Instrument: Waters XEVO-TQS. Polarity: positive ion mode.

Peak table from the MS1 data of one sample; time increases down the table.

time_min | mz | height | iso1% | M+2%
13.58 | 832.865 | 2.5e7 | - | -
13.58 | 296.723 | 2.3e7 | - | -
13.58 | 297.619 | 2.1e7 | - | -
13.58 | 397.699 | 2.1e7 | - | -
13.58 | 171.277 | 1.8e7 | - | -
13.58 | 171.021 | 1.8e7 | - | -
13.58 | 301.205 | 1.7e7 | - | -
13.58 | 241.206 | 1.7e7 | - | -
13.58 | 240.885 | 1.7e7 | - | -
13.58 | 164.041 | 1.5e7 | - | -
13.58 | 121.198 | 1.5e7 | - | -
13.58 | 170.893 | 1.4e7 | - | -
13.58 | 96.925 | 1.4e7 | - | -
13.60 | 397.187 | 4.7e7 | - | -
13.60 | 397.315 | 4.7e7 | - | -
13.60 | 397.059 | 4.6e7 | - | -
13.60 | 396.995 | 4.5e7 | - | -
13.60 | 397.443 | 4.5e7 | - | -
13.60 | 396.931 | 4.5e7 | - | -
13.60 | 397.123 | 4.5e7 | - | -
13.60 | 396.803 | 3.8e7 | - | -
13.60 | 297.299 | 3.7e7 | - | -
13.60 | 397.507 | 3.7e7 | - | -
13.60 | 370.743 | 3.5e7 | - | -
13.60 | 296.915 | 3.3e7 | - | -
13.60 | 296.979 | 3.2e7 | - | -
13.60 | 297.491 | 3.2e7 | - | -
13.60 | 297.555 | 2.9e7 | - | -
13.60 | 831.968 | 2.8e7 | - | -
13.60 | 831.904 | 2.6e7 | - | -
13.60 | 832.929 | 2.5e7 | - | -
13.60 | 834.273 | 2.4e7 | - | -
13.60 | 833.953 | 2.4e7 | - | -
13.60 | 834.017 | 2.4e7 | - | -
13.60 | 833.249 | 2.2e7 | - | -
13.60 | 833.697 | 2.0e7 | - | -
13.60 | 833.761 | 1.9e7 | - | -
13.60 | 832.545 | 1.9e7 | - | -
13.60 | 834.337 | 1.9e7 | - | -
13.60 | 676.462 | 1.9e7 | - | -
